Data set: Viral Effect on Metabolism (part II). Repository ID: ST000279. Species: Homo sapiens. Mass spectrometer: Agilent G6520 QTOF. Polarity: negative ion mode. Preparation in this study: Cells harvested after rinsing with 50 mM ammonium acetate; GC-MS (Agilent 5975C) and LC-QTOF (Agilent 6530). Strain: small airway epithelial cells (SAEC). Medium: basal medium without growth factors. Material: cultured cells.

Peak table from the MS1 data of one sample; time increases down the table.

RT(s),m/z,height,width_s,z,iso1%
1137,214.916,1.6e3,10,-,-
1139,423.282,2.1e3,10,-,-
1140,286.049,2.1e3,21,-,-
1141,489.279,3.0e3,30,-,-
1141,204.915,2.2e3,65,-,-
1141,499.277,1.8e3,61,-,-
1141,262.076,1.7e3,116,-,-
1142,195.034,1.6e3,11,-,-
1142,436.283,1.6e3,62,-,-
1144,499.282,1.9e3,10,-,-
1144,241.218,1.6e3,214,-,-
1145,511.284,1.7e3,8,-,-
1146,474.274,2.0e3,8,-,-
1148,249.027,3.6e3,36,-,-
1148,463.290,3.0e3,10,-,-
1149,448.270,2.5e3,197,-,-
1149,418.251,1.9e3,26,-,-
1149,517.283,1.7e3,10,-,-
1149,334.146,1.6e3,92,-,-
1150,301.236,2.7e3,313,-,-
1150,171.104,1.7e3,152,-,-
1153,221.030,2.3e3,106,-,-
1153,511.290,1.7e3,17,-,-
1155,477.331,1.9e3,45,-,-
1156,380.003,2.7e3,10,-,-
1156,172.063,2.6e3,9,-,-
1156,254.021,1.9e3,14,-,-
1157,216.053,3.7e3,10,-,-
1157,364.026,2.8e3,9,-,-
1157,225.079,1.6e3,5,-,-
1158,368.999,3.2e3,10,-,-
1158,325.021,2.1e3,15,-,-
1159,254.904,1.6e3,8,-,-
1161,376.946,2.7e3,11,-,-
1162,325.024,1.9e3,125,-,-
1163,241.012,1.8e3,14,-,-
1164,254.024,2.3e3,118,-,-
1165,397.154,1.6e3,27,-,-
1166,235.044,1.9e3,71,-,-
1166,511.288,1.8e3,15,-,-
1168,341.193,1.6e3,64,-,-
1170,263.039,1.8e3,8,-,-
1171,330.999,2.0e3,10,1,26
1171,423.283,2.0e3,8,-,-
1172,463.998,3.2e3,11,-,-
1173,418.250,1.9e3,145,-,-
1173,445.288,1.9e3,43,-,-
1174,463.292,2.6e3,27,-,-
1174,234.925,2.3e3,84,-,-
1174,460.307,1.7e3,89,-,-
1176,403.555,3.9e3,9,-,-
1176,489.282,2.6e3,64,-,-
1176,591.337,1.7e3,343,-,-
1177,808.117,2.7e3,10,1,38
1177,188.940,1.7e3,23,-,-
1179,375.180,2.3e3,175,-,-
1180,287.225,2.0e3,6,-,-
1180,325.026,1.9e3,23,-,-
1181,232.179,2.8e3,267,-,-
1182,297.203,3.9e3,407,-,-
1182,271.081,2.7e3,65,-,-
1182,270.882,2.0e3,64,-,-
1183,609.354,1.9e3,22,-,-
1184,263.041,1.7e3,9,-,-
1185,331.000,1.7e3,6,-,-
1185,225.075,1.6e3,13,-,-
1186,423.280,2.2e3,24,-,-
1186,477.332,1.7e3,34,-,-
1187,463.295,2.9e3,5,-,-
1187,417.268,1.8e3,90,-,-
1188,519.933,1.9e3,10,-,-
1188,286.102,1.6e3,52,-,-
1189,402.011,2.8e3,8,-,-
1190,503.957,4.8e3,8,-,-
1191,409.279,1.9e3,182,-,-
1191,365.111,1.7e3,149,-,-
1192,423.275,1.9e3,9,-,-
1193,130.995,2.1e3,71,-,-
1193,419.267,1.6e3,13,-,-
1193,341.193,1.6e3,22,-,-
1194,371.540,2.6e3,10,2,37
1194,286.049,2.1e3,49,-,-
1194,287.223,2.1e3,49,-,-
1196,744.084,2.6e3,10,1,31
1197,263.038,2.1e3,39,-,-
1197,259.922,1.7e3,39,-,-
1197,542.902,1.6e3,9,-,-
1198,520.918,3.2e3,9,-,-
1198,526.923,2.2e3,8,-,-
1201,198.955,1.6e3,21,-,-
1204,158.927,2.8e3,31,-,-
1205,263.476,4.3e3,26,2,30
1205,587.967,2.4e3,15,-,-
1205,392.902,2.0e3,22,-,-
1205,311.470,1.7e3,14,-,-
1206,448.001,3.1e3,28,-,-
1206,760.194,2.9e3,25,-,-
1207,338.992,4.2e3,9,-,-
1207,623.944,1.7e3,23,1,36
1208,346.057,4.7e3,27,-,-
